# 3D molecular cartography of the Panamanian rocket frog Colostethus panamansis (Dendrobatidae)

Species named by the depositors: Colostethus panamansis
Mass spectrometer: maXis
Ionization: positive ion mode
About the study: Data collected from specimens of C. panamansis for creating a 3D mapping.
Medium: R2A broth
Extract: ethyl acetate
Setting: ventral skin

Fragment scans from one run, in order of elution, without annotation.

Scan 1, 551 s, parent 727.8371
strong (>30%): 620.2935 491.2506 427.2164 409.1701 378.1647 314.1328 279.0981 262.1064 245.0737 243.1337 120.0802
medium (5-30%): 621.2915 592.2921 574.2949 521.2246 507.2101 457.2318 399.2204 392.1445 379.1714 228.0486 148.0594

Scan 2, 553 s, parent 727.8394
strong (>30%): 621.2917 620.2908 574.2892 507.2096 491.2472 427.2175 409.1716 399.2229 378.1660 314.1353 279.0977 262.1056 245.0772 243.1333 120.0795
medium (5-30%): 392.1497 379.1675 328.1850 280.1083 263.1039 203.0660 148.0621

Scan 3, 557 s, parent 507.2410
strong (>30%): 265.1158
medium (5-30%): 267.1280 266.1169 229.1534 152.0310
weak (<5%): 268.1314 245.1512 225.1277 221.0322 215.0981 197.1289 155.1163 150.0621 132.0995

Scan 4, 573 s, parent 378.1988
strong (>30%): 361.2906 360.2903 265.1148
medium (5-30%): 378.1942 319.1669 308.2527 306.2393 304.2377 290.2088 271.1012 247.1046 233.0432 219.1078 203.0893 200.1237 172.0980 171.0765 147.0602 137.0254 128.1088 115.0779 114.0547

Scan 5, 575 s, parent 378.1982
strong (>30%): 360.2892
medium (5-30%): 378.1981 361.2891 354.2761 340.1262 318.2719 309.2719 308.2513 307.2490 306.2432 290.2110 266.1176 265.1126 231.1531 228.1458 217.1276 204.1777 199.1316 199.0703 188.0634 162.1257 160.0819

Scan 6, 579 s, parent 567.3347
strong (>30%): 295.1629
medium (5-30%): 296.1650 196.0936 182.0785
weak (<5%): 360.1945 263.1389

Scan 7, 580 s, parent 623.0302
strong (>30%): 623.0321 540.0059 477.9881
medium (5-30%): 558.0167 541.0090 475.9906 457.9830 455.9873 415.9709 413.9779 393.9675 353.9530 351.9593 331.9540 289.9422
weak (<5%): 559.0168 478.9903 391.9733 290.9276 287.9492

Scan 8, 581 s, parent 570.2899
strong (>30%): 360.1903 263.1384
medium (5-30%): 361.1995 327.1379 308.1579 296.1661 295.1620 265.1870 264.1421
weak (<5%): 312.0996 228.2299 225.1237 217.1284 195.1138 167.1141 120.0837

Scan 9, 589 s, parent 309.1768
strong (>30%): 309.1787 196.0954
medium (5-30%): 276.1711 243.1357 236.0288 215.0519 198.1071 197.0945 190.0940 168.0998 162.0348 155.0907 151.0988 145.0992 144.0097 142.0291 123.0796 120.0766 116.0161 104.0531
weak (<5%): 198.0495 152.9149

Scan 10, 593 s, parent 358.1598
strong (>30%): 197.1280
medium (5-30%): 339.1873 312.0323 298.2694 225.1288 198.1321 188.0745 185.0706 170.0587 168.1000 162.0560 152.1032 152.0515 150.0504 146.0647 134.0447 131.0688 130.0654 129.0679 102.0545
weak (<5%): 163.0709 102.0906

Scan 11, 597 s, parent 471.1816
strong (>30%): 471.1852 299.1078 281.1022 195.0606
medium (5-30%): 453.2552 386.1539 385.1463 368.1392 367.1482 333.1912 330.9836 300.1147 299.2659 282.1022 281.0676 280.0771 244.1279 213.0719 163.1029 132.1024 119.0392 107.0495

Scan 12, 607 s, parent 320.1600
strong (>30%): 274.1527 257.1350 233.1901
medium (5-30%): 234.1968 229.1345 218.1581 217.1591 214.0706 199.1302 195.1162 180.0694 177.1286 166.0812 161.0990 155.0775 146.0630 130.0478 121.0817 120.0796 111.0904 110.0613 108.0898

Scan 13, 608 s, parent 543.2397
strong (>30%): 543.2467 439.1921
medium (5-30%): 541.3022 385.1498 374.2791 354.1633 353.1594 341.1668 327.0688 301.1128 299.1114 283.1196 281.1008 268.1194 267.1173 237.1067 197.1286 195.0613 181.0915 171.1150 153.0644 102.0563

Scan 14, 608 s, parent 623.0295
strong (>30%): 623.0322 558.0167 540.0056 477.9903
medium (5-30%): 541.0106 475.9919 457.9823 455.9902 415.9712 413.9767 393.9685 351.9614 331.9522 329.9586 290.9279 289.9416
weak (<5%): 559.0234 395.9655 353.9580 287.9464 269.9353 125.9915

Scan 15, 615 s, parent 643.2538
strong (>30%): 643.2560 453.1735 367.1347 281.1001
medium (5-30%): 557.2269 539.1975 471.1815 454.1757 386.1542 385.1443 368.1313 355.2213 353.2244 343.1594 311.0971 300.1394 299.1115 282.1229 195.0636 188.0801 169.0999 155.0808

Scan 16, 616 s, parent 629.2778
strong (>30%): 629.2795
medium (5-30%): 627.3111 526.2363 525.2330 471.1888 440.2018 439.1881 386.1463 385.1432 367.1285 354.1618 353.1474 352.0990 330.0752 299.1089 281.1004 267.1147 214.0803 213.0701 195.0678 173.0882 141.0916

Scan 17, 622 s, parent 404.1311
strong (>30%): 144.0652 136.0614
medium (5-30%): 362.1647 352.2410 322.2377 304.2270 292.2237 242.2815 213.0142 209.1970 192.0845 167.0634 164.9948 137.0626 137.0029 127.0419 126.0517 121.0994 109.0257 98.9832 97.0273 96.0455

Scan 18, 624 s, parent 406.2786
strong (>30%): 144.0636 136.0621
medium (5-30%): 370.2587 334.2422 329.2565 323.2458 322.2369 305.2221 304.2300 293.2428 275.1374 242.2704 213.0146 195.0063 185.0774 173.0500 171.0173 145.0690 136.9858 126.0529 123.0198 98.9827

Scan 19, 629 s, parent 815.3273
strong (>30%): 815.3271
medium (5-30%): 729.3054 711.3042 644.2684 626.2341 557.2236 539.2141 471.1829 453.1761 367.1319 321.9701 281.1019 178.1031
weak (<5%): 712.2811 641.2302 581.3376 483.1593 385.1408 380.9030 299.1005 179.0470 136.0678

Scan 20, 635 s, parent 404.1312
strong (>30%): 136.0601
medium (5-30%): 402.3822 310.2191 310.0641 304.1730 213.0151 209.1221 171.0081 166.0000 164.9928 152.0577 137.0615 137.0075 132.0827 130.0693 124.1099 97.0350
weak (<5%): 311.0525 191.0899 178.0543 126.0877 97.0655

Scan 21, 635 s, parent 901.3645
strong (>30%): 901.3627
medium (5-30%): 729.2939 711.2660 643.2440 625.2397 603.5227 557.2255 554.1052 539.2042 516.1783 511.1596 480.8821 454.1615 453.1504 425.1157 418.0714 385.1526 367.1351 326.0598 281.0956 164.9251 155.0675

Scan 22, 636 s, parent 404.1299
strong (>30%): 136.0619
medium (5-30%): 332.9372 297.1219 293.0306 250.0947 243.1419 239.0975 213.0167 209.1654 200.1940 195.0965 173.9805 171.0107 164.9881 155.1004 155.0161 152.0581 145.1025 137.1308 132.9774 126.0492 109.0639

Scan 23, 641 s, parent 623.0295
strong (>30%): 623.0330 558.0169 540.0071 477.9896
medium (5-30%): 541.0083 475.9958 457.9791 455.9864 415.9716 413.9775 393.9716 351.9599 331.9547 291.9397 289.9427
weak (<5%): 478.9936 395.9707 391.9777 353.9583 333.9479 311.9478 125.9912

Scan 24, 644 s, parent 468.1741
strong (>30%): 314.1475 139.0871 137.0228
medium (5-30%): 404.1634 315.1538 296.1377 269.1367 268.1409 251.1194 250.1327 212.1401 188.0706 185.0898 185.0728 181.0819 170.0589 167.0816 159.0910 137.0686 136.0682 130.0629 107.0092

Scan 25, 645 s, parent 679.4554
strong (>30%): 679.4653
medium (5-30%): 677.4387 330.0583 282.1050
weak (<5%): 677.5093 589.2520 522.1549 518.0751 424.2165 419.1842 404.1419 387.2184 367.2005 351.2692 302.0720 293.1365 278.1089 253.0672 209.1223 195.1128 162.0467 155.0839

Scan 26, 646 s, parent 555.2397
strong (>30%): 555.2409 383.1622 281.0949
medium (5-30%): 553.2587 512.2242 469.1978 453.1709 367.1341 298.1357 297.1356 282.1006 263.0123 241.1158 241.0374 227.0293 199.8050 195.0614 194.0737 136.0665 134.9919 126.0551 115.0903

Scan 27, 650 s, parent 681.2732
strong (>30%): 681.2704
medium (5-30%): 679.4537 593.2747 591.2803 545.2920 369.2423 337.2364
weak (<5%): 592.2993 504.1317 437.4386 367.1860 365.2225 365.1828 365.1435 316.1371 308.2845 273.1135 263.1975 247.2432 184.0491 167.0712 158.0577

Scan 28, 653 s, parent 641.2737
strong (>30%): 641.2797 453.1721 281.0983
medium (5-30%): 555.2496 541.3931 539.2017 469.2073 383.1635 368.1385 367.1286 321.2412 315.1189 301.1143 299.1010 297.1356 263.0090 225.1207 195.0613 179.1057 139.0337 134.0911 123.0420

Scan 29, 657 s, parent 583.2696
strong (>30%): 583.2736
medium (5-30%): 581.3764 581.2426 559.9243 558.0247 355.0246 352.0468 337.2407 334.3762 325.1994 323.1591 317.2075 297.1205 284.1213 253.1128 240.1241 237.0068 221.1175 211.0935 183.0872 166.0926 129.1005

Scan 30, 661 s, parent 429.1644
strong (>30%): 275.1385 229.1321 137.0225
medium (5-30%): 388.2838 277.1435 276.1400 252.0944 230.1332 213.1346 212.2052 212.1304 202.1481 201.1376 187.9958 167.1209 140.0324 138.0273 137.0709 120.1176 120.0806 112.0724 109.0301
